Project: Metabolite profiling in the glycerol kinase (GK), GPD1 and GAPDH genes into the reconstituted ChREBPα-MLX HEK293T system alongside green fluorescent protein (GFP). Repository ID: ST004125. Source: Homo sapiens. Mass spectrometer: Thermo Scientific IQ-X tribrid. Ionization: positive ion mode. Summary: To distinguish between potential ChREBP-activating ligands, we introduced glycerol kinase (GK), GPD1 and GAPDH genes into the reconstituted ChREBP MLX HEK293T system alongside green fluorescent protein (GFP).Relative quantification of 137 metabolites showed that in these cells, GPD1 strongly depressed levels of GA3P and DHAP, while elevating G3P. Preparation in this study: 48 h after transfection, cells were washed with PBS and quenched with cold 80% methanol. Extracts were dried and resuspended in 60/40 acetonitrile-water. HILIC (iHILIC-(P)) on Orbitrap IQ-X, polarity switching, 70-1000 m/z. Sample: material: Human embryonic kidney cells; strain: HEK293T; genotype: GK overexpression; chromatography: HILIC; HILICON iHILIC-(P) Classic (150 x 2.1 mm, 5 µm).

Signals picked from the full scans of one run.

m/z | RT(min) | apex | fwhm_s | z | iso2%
245.139 | 1.82 | 5.9e5 | 10 | - | -
95.086 | 1.82 | 5.9e5 | 16 | - | -
109.065 | 1.82 | 5.2e5 | 12 | - | -
139.112 | 1.82 | 5.1e5 | 13 | - | -
466.330 | 1.82 | 4.5e5 | 6 | - | -
227.164 | 1.82 | 4.5e5 | 7 | - | -
213.149 | 1.82 | 4.2e5 | 13 | - | -
273.091 | 1.82 | 3.6e5 | 6 | - | -
273.134 | 1.82 | 3.0e5 | 9 | - | -
275.149 | 1.82 | 2.1e5 | 7 | - | -
151.075 | 1.82 | 2.1e5 | 19 | - | -
187.097 | 1.82 | 2.0e5 | 12 | - | -
228.123 | 1.82 | 1.7e5 | 9 | - | -
289.201 | 1.82 | 1.6e5 | 9 | - | -
87.044 | 1.82 | 1.6e5 | 6 | - | -
259.118 | 1.82 | 1.1e5 | 7 | - | -
295.116 | 1.82 | 1.1e5 | 6 | - | -
303.181 | 1.82 | 8.9e4 | 16 | - | -
137.133 | 1.82 | 7.2e4 | 10 | - | -
317.160 | 1.82 | 5.4e4 | 10 | - | -
287.149 | 1.85 | 6.5e5 | 7 | - | -
180.102 | 1.85 | 6.3e5 | 6 | - | -
259.154 | 1.85 | 5.6e5 | 7 | - | -
162.058 | 1.85 | 4.6e5 | 7 | - | -
201.112 | 1.85 | 4.4e5 | 7 | - | -
185.117 | 1.85 | 3.3e5 | 9 | - | -
332.164 | 1.85 | 2.8e5 | 9 | - | -
202.108 | 1.85 | 2.7e5 | 7 | - | -
331.176 | 1.85 | 2.5e5 | 6 | - | -
526.294 | 1.85 | 2.4e5 | 6 | - | -
362.218 | 1.85 | 2.4e5 | 12 | - | -
127.075 | 1.85 | 2.4e5 | 10 | - | -
217.155 | 1.85 | 2.3e5 | 9 | - | -
173.117 | 1.85 | 2.0e5 | 12 | - | -
385.245 | 1.85 | 2.0e5 | 9 | - | -
246.134 | 1.85 | 1.9e5 | 12 | - | -
317.196 | 1.85 | 1.9e5 | 7 | - | -
231.159 | 1.85 | 1.8e5 | 6 | - | -
729.591 | 1.85 | 1.7e5 | 6 | - | -
288.145 | 1.85 | 1.6e5 | 27 | - | -
186.059 | 1.85 | 1.5e5 | 6 | - | -
237.124 | 1.85 | 1.3e5 | 6 | - | -
334.223 | 1.85 | 1.3e5 | 10 | - | -
97.101 | 1.85 | 1.2e5 | 9 | - | -
345.191 | 1.85 | 1.2e5 | 12 | - | -
369.132 | 1.85 | 1.1e5 | 6 | - | -
264.181 | 1.85 | 1.1e5 | 10 | - | -
224.128 | 1.85 | 1.1e5 | 6 | - | -
318.155 | 1.85 | 1.1e5 | 9 | - | -
309.132 | 1.85 | 1.0e5 | 6 | - | -
353.158 | 1.85 | 9.6e4 | 9 | - | -
173.081 | 1.85 | 6.4e4 | 10 | - | -
261.170 | 1.87 | 3.2e5 | 7 | - | -
167.070 | 1.87 | 2.7e5 | 7 | - | -
268.176 | 1.87 | 2.5e5 | 6 | - | -
254.160 | 1.87 | 2.3e5 | 9 | - | -
259.170 | 1.87 | 2.3e5 | 7 | - | -
334.187 | 1.87 | 2.2e5 | 16 | - | -
314.208 | 1.87 | 2.1e5 | 10 | - | -
158.081 | 1.87 | 2.1e5 | 6 | - | -
285.134 | 1.87 | 1.8e5 | 30 | - | -
127.056 | 1.87 | 1.6e5 | 6 | - | -
278.197 | 1.87 | 1.6e5 | 7 | - | -
281.096 | 1.87 | 1.4e5 | 6 | - | -
295.166 | 1.87 | 1.1e5 | 6 | - | -
274.176 | 1.87 | 9.5e4 | 12 | - | -
120.102 | 1.87 | 8.1e4 | 16 | - | -
502.293 | 1.90 | 6.2e5 | 7 | 1 | -
164.074 | 1.90 | 4.7e5 | 6 | - | -
675.544 | 1.90 | 4.6e5 | 6 | - | -
117.091 | 1.90 | 4.2e5 | 6 | - | -
223.154 | 1.90 | 4.1e5 | 6 | - | -
476.307 | 1.90 | 3.7e5 | 4 | - | -
302.171 | 1.90 | 3.2e5 | 6 | - | -
163.112 | 1.90 | 3.0e5 | 9 | - | -
213.124 | 1.90 | 1.6e5 | 9 | - | -
232.118 | 1.90 | 1.5e5 | 15 | - | -
171.065 | 1.90 | 1.5e5 | 6 | - | -
149.096 | 1.90 | 1.3e5 | 25 | - | -
210.134 | 1.90 | 7.6e4 | 7 | - | -
210.113 | 1.90 | 5.3e4 | 23 | - | -
203.139 | 1.92 | 5.3e5 | 10 | - | -
98.071 | 1.92 | 5.2e5 | 9 | - | -
188.128 | 1.92 | 3.5e5 | 9 | - | -
103.087 | 1.92 | 3.5e5 | 9 | - | -
85.076 | 1.92 | 3.1e5 | 12 | - | -
156.138 | 1.92 | 3.0e5 | 6 | - | -
119.082 | 1.92 | 1.9e5 | 4 | - | -
131.070 | 1.92 | 1.3e5 | 18 | - | -
328.187 | 1.92 | 1.2e5 | 15 | - | -
239.106 | 1.92 | 1.1e5 | 7 | - | -
200.128 | 1.92 | 8.9e4 | 9 | - | -
359.229 | 1.92 | 6.8e4 | 7 | - | -
358.208 | 1.95 | 5.7e5 | 7 | - | -
202.086 | 1.95 | 4.2e5 | 6 | - | -
244.118 | 1.95 | 1.3e5 | 12 | - | -
233.096 | 1.95 | 1.2e5 | 6 | - | -
150.058 | 1.95 | 1.2e5 | 6 | - | -
294.155 | 1.95 | 9.2e4 | 9 | - | -
158.118 | 1.95 | 8.9e4 | 4 | - | -
220.155 | 1.95 | 8.1e4 | 6 | - | -
279.144 | 1.95 | 6.6e4 | 14 | - | -
452.278 | 1.97 | 6.1e5 | 6 | 1 | -
192.069 | 1.97 | 5.5e5 | 9 | - | -
263.139 | 1.97 | 4.9e5 | 10 | - | -
171.102 | 1.97 | 4.5e5 | 31 | - | -
179.128 | 1.97 | 2.7e5 | 4 | - | -
198.113 | 1.97 | 2.6e5 | 6 | - | -
426.359 | 1.97 | 2.3e5 | 6 | - | -
313.105 | 1.97 | 1.8e5 | 7 | - | -
186.113 | 1.97 | 1.8e5 | 7 | - | -
320.171 | 1.97 | 1.6e5 | 12 | - | -
360.192 | 1.97 | 1.5e5 | 18 | - | -
368.230 | 1.97 | 1.4e5 | 6 | - | -
194.048 | 1.97 | 1.4e5 | 6 | - | -
247.154 | 1.97 | 1.2e5 | 9 | - | -
174.059 | 1.97 | 1.2e5 | 6 | - | -
328.161 | 1.97 | 1.0e5 | 6 | - | -
174.055 | 1.97 | 8.9e4 | 6 | - | -
371.229 | 1.97 | 8.7e4 | 9 | - | -
152.107 | 1.97 | 8.5e4 | 6 | - | -
496.305 | 1.97 | 6.9e4 | 9 | - | -
200.184 | 1.97 | 6.7e4 | 152 | - | -
168.102 | 1.97 | 5.0e4 | 20 | - | -
364.198 | 1.97 | 4.8e4 | 10 | - | -
299.089 | 1.97 | 4.3e4 | 6 | - | -
550.387 | 1.99 | 5.4e5 | 6 | 1 | -
506.361 | 1.99 | 4.8e5 | 7 | 1 | -
235.118 | 1.99 | 4.3e5 | 7 | - | -
400.343 | 1.99 | 4.3e5 | 6 | 1 | -
210.076 | 1.99 | 3.4e5 | 6 | - | -
436.356 | 1.99 | 3.4e5 | 6 | - | -
270.155 | 1.99 | 3.2e5 | 6 | - | -
253.128 | 1.99 | 2.8e5 | 6 | - | -
166.086 | 1.99 | 2.8e5 | 8 | - | -
321.131 | 1.99 | 2.6e5 | 5 | - | -
440.314 | 1.99 | 2.6e5 | 5 | - | -
184.133 | 1.99 | 2.2e5 | 6 | - | -
306.155 | 1.99 | 1.8e5 | 9 | - | -
332.182 | 1.99 | 1.4e5 | 9 | - | -
189.123 | 1.99 | 1.4e5 | 7 | - | -
494.361 | 1.99 | 1.3e5 | 6 | - | -
306.191 | 1.99 | 1.1e5 | 22 | - | -
216.069 | 1.99 | 1.1e5 | 9 | - | -
202.144 | 1.99 | 1.0e5 | 6 | - | -
220.064 | 1.99 | 9.7e4 | 6 | - | -
153.074 | 1.99 | 9.5e4 | 10 | - | -
231.123 | 1.99 | 6.9e4 | 15 | - | -
133.080 | 1.99 | 6.4e4 | 63 | - | -
102.091 | 1.99 | 5.7e4 | 20 | - | -
214.108 | 1.99 | 5.0e4 | 18 | - | -
201.112 | 2.02 | 4.6e5 | 6 | - | -
546.355 | 2.02 | 3.0e5 | 8 | - | -
179.070 | 2.02 | 2.6e5 | 6 | - | -
568.340 | 2.02 | 1.9e5 | 6 | - | -
376.154 | 2.02 | 1.9e5 | 6 | - | -
136.076 | 2.02 | 1.2e5 | 6 | - | -
288.127 | 2.02 | 1.2e5 | 6 | - | -
306.137 | 2.02 | 1.1e5 | 12 | - | -
248.149 | 2.02 | 1.1e5 | 15 | - | -
536.372 | 2.02 | 1.0e5 | 6 | - | -
318.148 | 2.02 | 8.9e4 | 8 | - | -
189.112 | 2.02 | 8.7e4 | 8 | - | -
178.053 | 2.02 | 8.2e4 | 6 | - | -
144.102 | 2.02 | 8.0e4 | 7 | - | -
560.312 | 2.04 | 5.6e5 | 6 | 1 | -
277.105 | 2.04 | 4.1e5 | 6 | - | -
261.131 | 2.04 | 4.0e5 | 6 | - | -
203.049 | 2.04 | 1.5e5 | 5 | - | -
138.055 | 2.04 | 1.2e5 | 6 | - | -
277.165 | 2.04 | 1.1e5 | 6 | - | -
344.182 | 2.04 | 9.8e4 | 21 | - | -
282.172 | 2.04 | 9.0e4 | 5 | - | -
275.106 | 2.04 | 6.9e4 | 12 | - | -
205.144 | 2.04 | 5.8e4 | 9 | - | -
261.145 | 2.04 | 5.8e4 | 9 | - | -
351.192 | 2.04 | 4.7e4 | 8 | - | -
184.074 | 2.04 | 4.3e4 | 26 | - | -
191.092 | 2.07 | 5.1e5 | 6 | - | -
510.356 | 2.07 | 4.4e5 | 8 | 1 | -
508.341 | 2.07 | 4.2e5 | 8 | 1 | -
330.203 | 2.07 | 2.8e5 | 12 | - | -
192.160 | 2.07 | 1.8e5 | 6 | - | -
224.059 | 2.07 | 1.4e5 | 14 | - | -
282.279 | 2.10 | 4.1e5 | 9 | 1 | -
174.113 | 2.10 | 3.3e5 | 14 | - | -
223.108 | 2.10 | 1.4e5 | 8 | - | -
165.113 | 2.10 | 1.3e5 | 11 | - | -
204.123 | 2.10 | 1.1e5 | 12 | - | -
144.048 | 2.10 | 1.0e5 | 6 | - | -
102.037 | 2.10 | 1.0e5 | 11 | - | -
124.084 | 2.10 | 8.6e4 | 6 | - | -
117.102 | 2.10 | 6.6e4 | 34 | - | -
394.225 | 2.10 | 4.9e4 | 9 | - | -
128.107 | 2.10 | 3.5e4 | 12 | - | -
107.070 | 2.12 | 6.5e5 | 11 | - | -
114.091 | 2.12 | 3.7e5 | 6 | - | -
150.055 | 2.12 | 3.2e5 | 6 | - | -
124.076 | 2.12 | 3.2e5 | 9 | - | -
298.275 | 2.12 | 2.3e5 | 6 | - | -
516.307 | 2.12 | 2.1e5 | 6 | - | -
182.081 | 2.12 | 2.0e5 | 6 | - | -
532.281 | 2.12 | 1.8e5 | 6 | - | -
504.343 | 2.12 | 1.4e5 | 6 | - | -
370.296 | 2.12 | 1.1e5 | 6 | - | -
131.016 | 2.12 | 8.3e4 | 11 | - | -
411.359 | 2.12 | 7.1e4 | 6 | - | -
250.165 | 2.12 | 6.9e4 | 9 | - | -
178.034 | 2.12 | 6.6e4 | 11 | - | -
175.097 | 2.12 | 5.1e4 | 12 | - | -
130.032 | 2.12 | 4.9e4 | 18 | - | -
317.208 | 2.12 | 4.1e4 | 8 | - | -
103.087 | 2.15 | 4.9e5 | 5 | - | -
233.150 | 2.15 | 3.6e5 | 8 | - | -
101.071 | 2.15 | 3.4e5 | 6 | - | -
172.097 | 2.15 | 1.9e5 | 8 | - | -
184.097 | 2.15 | 1.9e5 | 9 | - | -
205.064 | 2.15 | 1.7e5 | 6 | - | -
229.119 | 2.15 | 1.2e5 | 6 | - | -
252.090 | 2.15 | 1.1e5 | 6 | - | -
162.076 | 2.15 | 1.1e5 | 8 | - | -
206.049 | 2.15 | 8.6e4 | 11 | - | -
97.076 | 2.15 | 8.5e4 | 8 | - | -
265.112 | 2.15 | 8.4e4 | 15 | - | -
235.076 | 2.15 | 7.7e4 | 9 | - | -
125.090 | 2.15 | 5.8e4 | 17 | - | -
345.214 | 2.15 | 4.3e4 | 8 | - | -
221.096 | 2.15 | 3.1e4 | 6 | - | -
134.081 | 2.17 | 6.3e5 | 6 | - | -
190.108 | 2.17 | 5.8e5 | 20 | 1 | -
285.091 | 2.17 | 4.6e5 | 6 | - | -
176.092 | 2.17 | 3.5e5 | 8 | - | -
162.059 | 2.17 | 3.0e5 | 6 | - | -
277.119 | 2.17 | 2.6e5 | 6 | - | -
207.124 | 2.17 | 2.1e5 | 62 | - | -
217.065 | 2.17 | 1.7e5 | 6 | - | -
208.097 | 2.17 | 1.1e5 | 6 | - | -
247.111 | 2.17 | 1.1e5 | 11 | - | -
216.123 | 2.17 | 9.3e4 | 9 | - | -
202.144 | 2.17 | 5.5e4 | 6 | - | -
240.123 | 2.17 | 5.3e4 | 6 | - | -
242.139 | 2.17 | 3.4e4 | 8 | - | -
189.124 | 2.20 | 4.6e5 | 6 | - | -
286.177 | 2.20 | 3.8e5 | 6 | - | -
291.085 | 2.20 | 2.9e5 | 8 | - | -
316.187 | 2.20 | 2.8e5 | 6 | - | -
296.136 | 2.20 | 2.8e5 | 5 | - | -
159.083 | 2.20 | 1.8e5 | 6 | - | -
188.129 | 2.20 | 1.4e5 | 6 | - | -
103.039 | 2.20 | 1.1e5 | 9 | - | -
344.165 | 2.20 | 1.0e5 | 9 | - | -
318.167 | 2.20 | 9.8e4 | 6 | - | -
139.050 | 2.20 | 9.2e4 | 5 | - | -
227.176 | 2.20 | 8.5e4 | 5 | - | -
143.082 | 2.20 | 6.1e4 | 8 | - | -
70.065 | 2.20 | 5.1e4 | 25 | - | -
162.113 | 2.20 | 4.8e4 | 11 | - | -
268.156 | 2.20 | 4.3e4 | 6 | - | -
218.139 | 2.20 | 3.4e4 | 6 | - | -
460.358 | 2.22 | 5.6e5 | 5 | 1 | -
163.097 | 2.22 | 5.3e5 | 8 | - | -
191.092 | 2.22 | 5.1e5 | 9 | - | -
219.134 | 2.22 | 3.6e5 | 8 | - | -
274.140 | 2.22 | 3.3e5 | 5 | - | -
203.103 | 2.22 | 2.8e5 | 5 | - | -
357.214 | 2.22 | 2.8e5 | 6 | - | -
170.081 | 2.22 | 2.2e5 | 8 | - | -
300.156 | 2.22 | 1.9e5 | 8 | - | -
470.214 | 2.22 | 1.9e5 | 5 | - | -
185.092 | 2.22 | 1.8e5 | 6 | - | -
366.214 | 2.22 | 1.8e5 | 8 | - | -
312.192 | 2.22 | 1.6e5 | 9 | - | -
260.161 | 2.22 | 1.6e5 | 8 | - | -
154.086 | 2.22 | 1.6e5 | 11 | - | -
269.161 | 2.22 | 1.6e5 | 5 | - | -
234.134 | 2.22 | 1.5e5 | 8 | - | -
161.092 | 2.22 | 1.2e5 | 5 | - | -
343.199 | 2.22 | 1.2e5 | 6 | - | -
87.044 | 2.22 | 1.1e5 | 8 | - | -
427.220 | 2.22 | 1.1e5 | 5 | - | -
213.124 | 2.22 | 1.0e5 | 8 | - | -
397.209 | 2.22 | 1.0e5 | 6 | - | -
190.144 | 2.22 | 8.7e4 | 5 | - | -
272.161 | 2.22 | 7.0e4 | 8 | - | -
211.108 | 2.22 | 6.6e4 | 9 | - | -
195.977 | 2.22 | 6.6e4 | 12 | - | -
294.145 | 2.22 | 6.1e4 | 5 | - | -
383.230 | 2.22 | 4.7e4 | 8 | - | -
238.108 | 2.22 | 4.7e4 | 9 | - | -
240.144 | 2.22 | 4.4e4 | 8 | - | -
279.159 | 2.22 | 3.2e4 | 98 | - | -
247.167 | 2.25 | 3.5e5 | 11 | 1 | -
242.114 | 2.25 | 2.5e5 | 6 | - | -
288.218 | 2.25 | 2.1e5 | 5 | - | -
289.122 | 2.25 | 1.4e5 | 5 | - | -
193.064 | 2.25 | 1.0e5 | 9 | - | -
156.102 | 2.25 | 8.4e4 | 12 | - | -
156.077 | 2.25 | 8.3e4 | 16 | - | -
360.275 | 2.25 | 8.2e4 | 6 | - | -
286.140 | 2.25 | 5.8e4 | 12 | - | -
169.097 | 2.25 | 4.5e4 | 59 | - | -
226.083 | 2.27 | 1.5e5 | 11 | 1 | 13
436.230 | 2.27 | 6.2e4 | 13 | - | -
298.347 | 2.27 | 4.8e4 | 16 | - | -
727.388 | 2.27 | 3.4e4 | 6 | - | -
125.071 | 2.30 | 3.3e5 | 12 | - | -
98.071 | 2.35 | 5.6e5 | 6 | - | -
85.076 | 2.38 | 5.9e5 | 6 | - | -
103.087 | 2.38 | 5.4e5 | 6 | - | -
119.082 | 2.38 | 3.9e5 | 9 | - | -
101.071 | 2.38 | 2.9e5 | 9 | - | -
126.103 | 2.38 | 1.3e5 | 9 | - | -
112.087 | 2.38 | 1.1e5 | 13 | - | -
128.082 | 2.38 | 8.6e4 | 8 | - | -
187.108 | 2.38 | 7.9e4 | 23 | - | -
122.071 | 2.38 | 7.6e4 | 11 | - | -
87.055 | 2.38 | 7.0e4 | 8 | - | -
111.092 | 2.38 | 6.4e4 | 8 | - | -
142.098 | 2.38 | 3.1e4 | 6 | - | -
99.055 | 2.41 | 2.3e5 | 58 | - | -
194.085 | 2.41 | 1.4e5 | 69 | - | -
402.071 | 2.41 | 8.1e4 | 22 | - | -
176.128 | 2.41 | 4.2e4 | 22 | - | -
149.024 | 2.41 | 3.4e4 | 104 | - | -
509.185 | 2.43 | 6.2e4 | 22 | - | -
274.202 | 2.43 | 6.1e4 | 13 | - | -
74.524 | 2.43 | 4.4e4 | 22 | - | -
298.090 | 2.46 | 2.0e5 | 14 | - | -
250.988 | 2.46 | 1.9e5 | 9 | - | -
132.077 | 2.46 | 8.8e4 | 65 | - | -
74.525 | 2.46 | 4.0e4 | 20 | - | -
147.027 | 2.46 | 3.0e4 | 16 | - | -
98.071 | 2.48 | 4.8e5 | 6 | - | -
123.059 | 2.48 | 1.9e5 | 9 | - | -
123.062 | 2.48 | 7.2e4 | 11 | - | -
271.089 | 2.48 | 4.2e4 | 17 | - | -
300.192 | 2.48 | 3.0e4 | 17 | - | -
146.034 | 2.48 | 3.0e4 | 11 | - | -
124.053 | 2.54 | 1.8e5 | 11 | - | -
286.177 | 2.54 | 1.3e5 | 45 | 1 | -
80.050 | 2.54 | 7.9e4 | 13 | - | -
298.117 | 2.54 | 7.1e4 | 20 | - | -
298.113 | 2.54 | 6.4e4 | 20 | - | -
96.044 | 2.54 | 4.8e4 | 40 | - | -
123.050 | 2.56 | 1.3e5 | 8 | - | -
161.092 | 2.59 | 4.5e5 | 17 | 1 | -
233.113 | 2.59 | 1.2e5 | 22 | - | -
150.058 | 2.59 | 7.2e4 | 14 | - | -
271.058 | 2.59 | 6.1e4 | 20 | - | -
271.061 | 2.59 | 5.2e4 | 17 | - | -
104.107 | 2.64 | 5.3e5 | 9 | 1 | -
327.211 | 2.64 | 7.2e4 | 25 | - | -
314.092 | 2.64 | 5.1e4 | 9 | - | -
147.077 | 2.67 | 4.5e5 | 12 | - | -
167.082 | 2.67 | 1.4e5 | 28 | - | -
197.104 | 2.67 | 1.3e5 | 12 | - | -
322.107 | 2.67 | 3.4e4 | 12 | - | -
98.071 | 2.69 | 6.2e5 | 8 | - | -
85.076 | 2.69 | 4.0e5 | 8 | - | -
103.087 | 2.69 | 3.0e5 | 11 | - | -
87.055 | 2.69 | 5.8e4 | 14 | - | -
125.071 | 2.72 | 2.2e5 | 14 | - | -
83.060 | 2.74 | 3.9e5 | 79 | - | -
226.129 | 2.74 | 3.9e5 | 12 | - | -
219.134 | 2.74 | 2.8e5 | 16 | - | -
191.092 | 2.74 | 2.3e5 | 14 | - | -
163.097 | 2.74 | 2.2e5 | 16 | - | -
231.084 | 2.74 | 1.9e5 | 14 | - | -
316.187 | 2.74 | 1.7e5 | 14 | - | -
204.087 | 2.74 | 1.5e5 | 12 | - | -
250.129 | 2.74 | 1.4e5 | 11 | - | -
247.058 | 2.74 | 1.4e5 | 11 | - | -
176.092 | 2.74 | 1.2e5 | 38 | - | -
110.071 | 2.74 | 9.7e4 | 12 | - | -
235.119 | 2.74 | 8.0e4 | 12 | - | -
344.164 | 2.74 | 6.4e4 | 12 | - | -
296.122 | 2.74 | 6.1e4 | 8 | - | -
397.209 | 2.74 | 5.7e4 | 6 | - | -
330.167 | 2.74 | 5.3e4 | 12 | - | -
288.085 | 2.74 | 5.2e4 | 6 | - | -
130.050 | 2.74 | 5.2e4 | 16 | - | -
272.111 | 2.74 | 5.2e4 | 9 | - | -
127.087 | 2.74 | 4.8e4 | 78 | - | -
305.117 | 2.74 | 4.8e4 | 14 | - | -
172.043 | 2.74 | 4.7e4 | 14 | - | -
240.160 | 2.74 | 4.5e4 | 25 | - | -
427.219 | 2.74 | 4.1e4 | 14 | - | -
140.071 | 2.74 | 3.8e4 | 36 | - | -
84.081 | 2.74 | 3.5e4 | 48 | - | -
387.225 | 2.74 | 3.4e4 | 5 | - | -
94.930 | 2.74 | 3.2e4 | 40 | - | -
617.367 | 2.74 | 3.2e4 | 8 | - | -
245.113 | 2.74 | 3.1e4 | 16 | - | -
90.055 | 2.77 | 6.3e5 | 14 | - | -
178.053 | 2.77 | 5.1e5 | 12 | 1 | -
189.124 | 2.77 | 5.0e5 | 16 | 1 | -
134.027 | 2.77 | 4.3e5 | 12 | - | -
102.128 | 2.77 | 3.9e5 | 66 | - | -
203.103 | 2.77 | 3.4e5 | 8 | - | -
202.180 | 2.77 | 3.2e5 | 14 | 1 | -
